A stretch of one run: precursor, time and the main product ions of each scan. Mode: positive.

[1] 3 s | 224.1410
strong (>30%): 165.055
medium (5-30%): 79.055 93.071 97.969 101.948 121.065 141.961 166.059 167.911
weak (<5%): 137.964

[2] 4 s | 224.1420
strong (>30%): 121.066 165.055
medium (5-30%): 79.055 93.070 97.969 101.951 119.052 166.058 167.913
weak (<5%): 141.959

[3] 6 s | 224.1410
strong (>30%): 165.055
medium (5-30%): 79.055 93.070 97.970 101.950 121.066 166.058
weak (<5%): 119.050 141.932 167.912

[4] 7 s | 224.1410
strong (>30%): 93.070 121.065 165.055
medium (5-30%): 79.054 97.970 101.951 119.049 141.960 165.912 166.058

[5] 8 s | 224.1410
strong (>30%): 93.070 121.066 165.055
medium (5-30%): 79.055 97.970 101.952 141.957 166.059 167.916 182.962

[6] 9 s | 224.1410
strong (>30%): 93.070 121.066 165.055
medium (5-30%): 79.054 97.969 101.950 119.047 141.958 165.911 166.059

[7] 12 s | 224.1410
strong (>30%): 165.056
medium (5-30%): 79.055 93.070 97.970 101.950 121.066 166.058
weak (<5%): 138.972 167.912 182.961

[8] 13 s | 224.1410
strong (>30%): 93.070 165.055
medium (5-30%): 58.064 79.056 97.969 101.951 121.065 141.958 166.057
weak (<5%): 137.962

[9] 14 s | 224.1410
strong (>30%): 121.065 165.055
medium (5-30%): 93.070 97.968 101.952 138.974 166.059 167.916
weak (<5%): 119.050 182.963

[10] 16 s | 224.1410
strong (>30%): 121.066 165.055
medium (5-30%): 79.055 93.070 97.969 166.059
weak (<5%): 101.945 101.953 141.957 167.921

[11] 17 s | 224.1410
strong (>30%): 93.070 121.066 165.056
medium (5-30%): 79.055 97.972 101.949 122.070 166.057
weak (<5%): 182.961 190.935

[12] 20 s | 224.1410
strong (>30%): 165.056
medium (5-30%): 93.071 97.970 101.950 121.065 166.059
weak (<5%): 60.078 79.056 141.958 167.916

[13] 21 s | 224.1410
strong (>30%): 93.070 165.055
medium (5-30%): 79.054 97.970 101.950 121.065 166.058
weak (<5%): 141.959 165.911 167.913

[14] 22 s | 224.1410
strong (>30%): 121.066 165.055
medium (5-30%): 79.056 93.071 101.951 142.952 146.996 166.059 182.902 182.965

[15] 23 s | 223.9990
strong (>30%): 93.070 165.055 182.903
medium (5-30%): 97.969 101.950 121.065 138.913 142.951 146.996 166.060

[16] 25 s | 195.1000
strong (>30%): 95.061 135.045 138.067 154.135
medium (5-30%): 60.083 96.063 113.965 153.951 154.952 176.955

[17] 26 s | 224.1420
strong (>30%): 90.977 93.069 121.065 165.055
medium (5-30%): 79.054 97.970 166.058 182.905 205.912
weak (<5%): 182.947

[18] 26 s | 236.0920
strong (>30%): 104.107 118.920 136.931 149.012 152.903 176.956 193.932 195.913
medium (5-30%): 195.926 195.937

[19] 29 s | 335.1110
strong (>30%): 199.940 201.955 259.961 275.956
medium (5-30%): 192.981 200.946 228.944 258.955 260.965 304.967

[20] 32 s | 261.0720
strong (>30%): 229.032
medium (5-30%): 169.012 201.038 230.035 243.048
weak (<5%): 134.956 150.952 163.959 171.027 185.921

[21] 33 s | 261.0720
strong (>30%): 229.032
medium (5-30%): 133.948 150.955 163.960 169.010 179.964 181.971 186.942 201.041 243.048

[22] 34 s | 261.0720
strong (>30%): 163.959 229.032
medium (5-30%): 101.951 133.948 134.956 150.951 162.951 179.964 181.972 185.920

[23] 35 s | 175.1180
strong (>30%): 97.994 107.001 116.006
medium (5-30%): 76.999 79.022 107.999 117.006 134.956 137.002 158.083

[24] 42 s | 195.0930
strong (>30%): 138.067
medium (5-30%): 110.072 118.925 133.949 134.956 139.071
weak (<5%): 105.917 113.966 114.948 135.945

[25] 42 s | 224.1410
strong (>30%): 93.070 121.065 165.055
medium (5-30%): 79.055 166.059
weak (<5%): 58.066 60.082 94.073 119.050 150.951

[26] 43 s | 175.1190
strong (>30%): 84.045 158.082
medium (5-30%): 97.995 107.001 116.006 129.103 130.050 137.001 159.084
weak (<5%): 130.086

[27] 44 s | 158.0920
strong (>30%): 97.995 107.000 116.006
medium (5-30%): 76.999 79.021 86.005 97.970 98.995 107.998 130.086

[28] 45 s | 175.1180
strong (>30%): 97.994 107.001 116.006 158.082
medium (5-30%): 76.999 84.045 86.004 129.102 134.956 137.002

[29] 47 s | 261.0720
strong (>30%): 134.959 179.965 185.920 229.031
medium (5-30%): 101.950 136.931 163.966 169.011 186.937 243.045

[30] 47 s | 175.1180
strong (>30%): 97.994 107.001 116.007 137.002
medium (5-30%): 76.998 86.004 117.005 117.934 134.959 158.083

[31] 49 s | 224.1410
strong (>30%): 93.070 165.055
medium (5-30%): 79.053 101.950 121.065 146.999 150.953 153.912 166.062 209.129

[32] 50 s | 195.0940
strong (>30%): 133.949 134.957 138.066
medium (5-30%): 113.964 115.938 118.925 135.045 136.932 139.070
weak (<5%): 72.936

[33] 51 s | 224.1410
strong (>30%): 165.055
medium (5-30%): 79.055 93.070 101.951 121.066 133.948 148.955 150.953 153.913 166.060

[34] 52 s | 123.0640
strong (>30%): 80.050 84.082 96.045
medium (5-30%): 78.033 80.013 81.035 85.029 85.087 96.965 106.028

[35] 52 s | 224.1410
strong (>30%): 93.070 165.055
medium (5-30%): 60.079 79.055 97.970 101.950 121.065 141.959 148.956 150.952

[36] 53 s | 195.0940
strong (>30%): 133.949 138.067
medium (5-30%): 72.937 110.071 113.964 115.939 118.926 134.954 135.046 139.068

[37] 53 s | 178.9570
strong (>30%): 97.969 107.000 139.001 141.958
medium (5-30%): 76.999 95.974 97.995 116.007 120.992 134.956

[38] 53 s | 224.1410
strong (>30%): 93.070 165.055
medium (5-30%): 58.067 97.970 101.949 121.065 133.947 153.911 166.061
weak (<5%): 165.911

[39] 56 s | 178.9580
strong (>30%): 97.969 107.001 139.001 141.958
medium (5-30%): 84.960 95.973 116.005 120.992 134.955 165.016

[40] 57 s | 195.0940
strong (>30%): 118.925 133.948 138.067
medium (5-30%): 72.937 110.073 113.964 114.947 115.936 134.955 135.043

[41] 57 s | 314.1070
strong (>30%): 97.029 136.062
medium (5-30%): 137.064 165.019 179.038 296.082
weak (<5%): 164.057 178.074 233.044 277.035

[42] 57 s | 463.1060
strong (>30%): 139.039 315.051 417.083 445.076
medium (5-30%): 177.019 355.051 357.061 418.087 427.068 446.077

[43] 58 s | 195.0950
strong (>30%): 133.948 138.066
medium (5-30%): 110.072 113.964 115.939 118.924 134.957 135.044 136.932 139.070

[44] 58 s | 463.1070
strong (>30%): 139.040 315.051 417.081 445.077
medium (5-30%): 177.019 355.043 357.060 371.074 418.085 427.065

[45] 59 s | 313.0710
strong (>30%): 136.062 165.018 233.045 249.040 267.049 277.034 295.045
medium (5-30%): 191.034 205.014 221.043

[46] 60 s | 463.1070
strong (>30%): 139.040 315.051 417.081 445.076
medium (5-30%): 177.019 355.045 357.061 399.071 418.084 427.066

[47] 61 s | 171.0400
strong (>30%): 89.941 96.962 109.028 112.956 128.951 130.967 153.020
medium (5-30%): 107.014 125.025 127.040

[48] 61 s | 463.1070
strong (>30%): 139.040 315.050 417.081 445.077
medium (5-30%): 177.019 355.046 357.061 418.086 427.066 446.081

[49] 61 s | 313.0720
strong (>30%): 165.019 233.045 267.050 277.034 295.045
medium (5-30%): 191.034 205.013 205.050 221.045 249.040

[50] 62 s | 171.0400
strong (>30%): 89.940 96.962 109.028 112.957 128.951 130.967 153.019
medium (5-30%): 125.024 127.040 129.953

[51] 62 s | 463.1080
strong (>30%): 139.039 315.050 417.083 445.078
medium (5-30%): 177.019 355.044 357.060 418.089 427.066 446.080

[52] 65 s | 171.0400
strong (>30%): 89.940 96.962 107.013 109.029 112.956 125.024 127.040 128.951 130.967 153.019

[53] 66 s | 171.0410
strong (>30%): 89.940 96.961 107.013 109.029 112.957 125.024 127.040 128.952 130.967 153.019

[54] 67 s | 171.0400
strong (>30%): 89.940 96.961 112.957 128.951 130.967 153.019
medium (5-30%): 107.013 109.029 125.023 127.040

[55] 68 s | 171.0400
strong (>30%): 89.940 96.961 112.956 128.952 130.967
medium (5-30%): 71.930 109.028 125.023 127.037 153.019

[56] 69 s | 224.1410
strong (>30%): 93.070 121.066 165.056
medium (5-30%): 79.055 97.969 101.950 141.961 166.059 178.071 182.961

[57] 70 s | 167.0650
strong (>30%): 96.961 124.051 128.952 149.046
medium (5-30%): 84.958 96.056 111.986 123.067 124.956 153.019

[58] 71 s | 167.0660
strong (>30%): 96.961 128.952 149.046
medium (5-30%): 84.960 94.965 96.057 124.052 124.957 126.956 150.952

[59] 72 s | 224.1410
strong (>30%): 121.066 165.056
medium (5-30%): 79.055 93.070 97.968 101.950 167.050
weak (<5%): 91.052 166.062 205.013

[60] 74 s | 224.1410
strong (>30%): 165.055
medium (5-30%): 79.054 93.071 97.969 101.950 121.065 141.960 166.058 167.053 205.014

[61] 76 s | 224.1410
strong (>30%): 93.070 165.055 183.945
medium (5-30%): 79.055 97.969 101.950 121.065 127.955 166.057 166.943

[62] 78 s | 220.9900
strong (>30%): 93.071 134.956 165.055 175.087
medium (5-30%): 119.049 121.065 158.062 163.040 179.950 183.946

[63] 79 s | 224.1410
strong (>30%): 93.070 165.055
medium (5-30%): 79.055 97.968 101.951 113.965 121.065 128.987
weak (<5%): 166.058 182.987

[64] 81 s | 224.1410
strong (>30%): 93.070 121.066 165.055
medium (5-30%): 79.054 97.970 101.951 166.057
weak (<5%): 113.964 128.988 183.949

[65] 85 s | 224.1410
strong (>30%): 93.071 165.056
medium (5-30%): 79.055 97.969 121.065 141.959 166.057
weak (<5%): 101.951 113.965 205.013

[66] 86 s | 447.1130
strong (>30%): 123.045 299.055 401.087 429.083
medium (5-30%): 177.018 339.050 341.064 355.082 402.090 411.071

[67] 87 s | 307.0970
strong (>30%): 139.040
medium (5-30%): 140.042 151.040 163.040 169.048 181.049 230.918
weak (<5%): 123.044 223.059 230.901

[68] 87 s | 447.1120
strong (>30%): 123.045 299.056 401.087 429.082
medium (5-30%): 177.019 339.050 341.067 402.090 411.072 430.085

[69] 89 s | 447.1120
strong (>30%): 123.045 299.054 401.087 429.082
medium (5-30%): 177.019 339.050 341.064 355.082 402.090 411.071

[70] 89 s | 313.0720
strong (>30%): 165.019 233.045 249.040 267.050 277.034 295.045
medium (5-30%): 191.034 205.014 205.051 221.044

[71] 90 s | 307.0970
strong (>30%): 139.040
medium (5-30%): 140.043 151.039 163.040 169.051 181.050 251.994
weak (<5%): 195.066 205.989 223.060

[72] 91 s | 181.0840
strong (>30%): 137.083 138.066 163.062
medium (5-30%): 97.969 108.056 110.072 135.067 141.960 163.037 164.066

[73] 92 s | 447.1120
strong (>30%): 123.045 299.058 360.999 401.089 429.079
medium (5-30%): 177.023 238.964 339.055 342.986 361.015

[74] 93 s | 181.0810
strong (>30%): 97.969 138.067 141.959 163.040 163.063
medium (5-30%): 135.044 135.068 137.083 154.050 165.017

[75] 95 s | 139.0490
strong (>30%): 98.962 102.014 111.044 121.030
medium (5-30%): 67.993 76.997 86.004 93.035 98.985 100.957

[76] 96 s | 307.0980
strong (>30%): 139.039
medium (5-30%): 140.044 151.038 163.040 181.050
weak (<5%): 169.048 195.066 223.060 230.912 289.073

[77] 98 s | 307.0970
strong (>30%): 139.039
medium (5-30%): 84.080 140.044 163.041 181.050 207.946 215.139 230.918 243.171 248.974

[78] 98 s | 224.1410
strong (>30%): 93.071 121.066 165.054
medium (5-30%): 97.970 101.951 119.050 141.958 166.059 182.963 205.017

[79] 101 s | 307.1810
strong (>30%): 139.040
medium (5-30%): 84.079 140.041 163.038 181.050 215.139 230.915 243.170
weak (<5%): 169.050 307.178

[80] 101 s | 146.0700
strong (>30%): 118.066
medium (5-30%): 89.940 96.960 103.955 105.978 112.955 114.985 119.069 123.993 134.920

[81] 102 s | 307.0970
strong (>30%): 139.039
medium (5-30%): 140.043 151.040 163.041 168.922 181.051 230.918 232.902 243.173 249.871

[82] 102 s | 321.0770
strong (>30%): 139.040
medium (5-30%): 125.023 151.039 153.019 155.035 183.028 257.049 275.054 303.049 305.065

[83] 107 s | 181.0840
strong (>30%): 97.969 124.051
medium (5-30%): 96.056 100.933 125.054 126.031 141.960 165.019
weak (<5%): 98.961 109.030

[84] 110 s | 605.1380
strong (>30%): 219.029 267.050 279.051 357.061 417.083
medium (5-30%): 139.040 153.019 315.050 435.094 587.105

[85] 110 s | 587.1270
strong (>30%): 139.040 153.019 219.030 267.051 279.050 357.061 417.082
medium (5-30%): 261.040 280.053 315.048

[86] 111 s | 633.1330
strong (>30%): 313.056
medium (5-30%): 139.040 267.051 295.045 314.059 463.087
weak (<5%): 153.019 277.035 315.060 445.075

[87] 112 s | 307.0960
strong (>30%): 139.039
medium (5-30%): 123.047 151.039 163.040 179.036 180.958 181.048 221.986 230.918 265.972

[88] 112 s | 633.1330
strong (>30%): 313.056
medium (5-30%): 139.040 267.050 295.045 314.059 463.087
weak (<5%): 153.019 277.034 313.108 315.060

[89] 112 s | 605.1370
strong (>30%): 139.040 153.018 219.030 267.048 279.050 357.060 417.082
medium (5-30%): 207.028 435.093 587.100

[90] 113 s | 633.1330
strong (>30%): 313.056
medium (5-30%): 139.040 267.050 295.046 314.059 463.087
weak (<5%): 153.019 325.055 329.063 445.077

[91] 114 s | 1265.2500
strong (>30%): 313.056 633.107 655.091
medium (5-30%): 139.040 307.081 314.059 463.085 634.110 652.083 656.092

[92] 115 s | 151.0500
strong (>30%): 72.937 113.964 123.044 133.029
medium (5-30%): 70.941 95.049 107.050 124.047 125.061 135.045

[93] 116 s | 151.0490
strong (>30%): 72.937 113.964 123.045
medium (5-30%): 70.942 70.958 111.969 133.030
weak (<5%): 124.048 125.025 135.046

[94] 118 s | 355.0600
strong (>30%): 139.039 147.044 153.017 163.039 207.028
medium (5-30%): 103.076 164.043 231.016 274.985 313.092

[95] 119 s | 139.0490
strong (>30%): 98.961 98.985 102.014 111.044 121.029
medium (5-30%): 86.004 93.033 95.049 100.957 126.032

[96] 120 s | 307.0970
strong (>30%): 139.040
medium (5-30%): 140.044 151.039 163.040 181.049
weak (<5%): 147.044 169.047 221.986 223.060 289.069

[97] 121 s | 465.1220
strong (>30%): 123.045 267.050 277.035 297.060 303.012 303.025 313.055
medium (5-30%): 295.043 429.084 447.092

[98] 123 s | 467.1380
strong (>30%): 149.061 267.050 309.060 313.055 413.084 431.098 449.107
medium (5-30%): 123.043 295.045 432.101

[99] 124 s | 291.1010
strong (>30%): 123.045 139.040
medium (5-30%): 140.043 147.045 165.055 207.065
weak (<5%): 124.048 151.040 169.050 249.076

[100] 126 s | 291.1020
strong (>30%): 123.045 139.040
medium (5-30%): 140.043 147.045 165.055 207.066
weak (<5%): 124.048 139.074 151.039 249.076

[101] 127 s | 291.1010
strong (>30%): 123.044 139.040
medium (5-30%): 140.043 147.045 165.055 207.064
weak (<5%): 124.049 163.038 169.051 249.074

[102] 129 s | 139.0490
strong (>30%): 98.962 102.013 110.072
medium (5-30%): 69.043 83.061 98.984 100.957 111.049 121.029 123.043

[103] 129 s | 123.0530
strong (>30%): 68.036 77.042 81.034 81.074 95.052 96.044 98.069 108.020 109.027 111.932

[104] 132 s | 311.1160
strong (>30%): 194.081
medium (5-30%): 165.018 165.936 172.971 195.079 195.091 214.060 249.013 251.022 267.016

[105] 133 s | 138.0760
strong (>30%): 110.072
medium (5-30%): 69.045 83.061 94.030 98.961 109.041 111.059 122.024 123.044
weak (<5%): 112.040

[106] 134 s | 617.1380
strong (>30%): 313.056
medium (5-30%): 267.051 295.045 314.059 447.092
weak (<5%): 153.019 277.034 313.105 315.061

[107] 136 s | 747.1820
strong (>30%): 123.045 127.040 139.040 275.055 287.056 289.071 305.066 317.066 425.087 443.097

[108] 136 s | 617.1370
strong (>30%): 313.056
medium (5-30%): 123.045 153.019 267.048 295.045 314.058 447.091
weak (<5%): 139.040 315.062 448.096

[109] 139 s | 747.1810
strong (>30%): 127.039 139.039 247.061 275.055 287.056 289.072 301.071 409.090 425.084 427.104

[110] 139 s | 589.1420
strong (>30%): 123.044 139.039 153.019 267.052 279.051 287.056 341.059 401.093 421.072 424.120

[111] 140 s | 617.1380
strong (>30%): 123.045 313.056 325.056
medium (5-30%): 153.019 267.050 295.045 307.046 314.060 429.081 447.092

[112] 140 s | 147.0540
strong (>30%): 91.055 119.050
medium (5-30%): 120.053
weak (<5%): 92.058

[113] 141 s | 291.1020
strong (>30%): 123.045 139.040
medium (5-30%): 140.043 147.045 165.055 207.066
weak (<5%): 124.048 151.039 169.050 249.077

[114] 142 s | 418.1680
strong (>30%): 250.108
medium (5-30%): 139.039 205.049 251.112 262.107 274.107 327.087 355.082 400.140 401.143

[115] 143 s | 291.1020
strong (>30%): 123.045 139.040
medium (5-30%): 139.075 140.043 147.045 165.056 207.066
weak (<5%): 124.048 151.040 169.050

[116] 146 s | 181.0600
strong (>30%): 97.969 163.040
medium (5-30%): 56.941 98.970 99.968 100.934 113.965 139.039 141.960 181.063

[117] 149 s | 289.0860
strong (>30%): 139.040
medium (5-30%): 123.045 140.043 151.040 163.039 165.054 205.050
weak (<5%): 179.070 261.039 271.059

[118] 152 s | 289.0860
strong (>30%): 139.040
medium (5-30%): 123.044 140.042 151.040 163.040 165.055 205.050
weak (<5%): 179.070 208.976 271.061

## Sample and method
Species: Camellia sinensis
Material: green tea
Study: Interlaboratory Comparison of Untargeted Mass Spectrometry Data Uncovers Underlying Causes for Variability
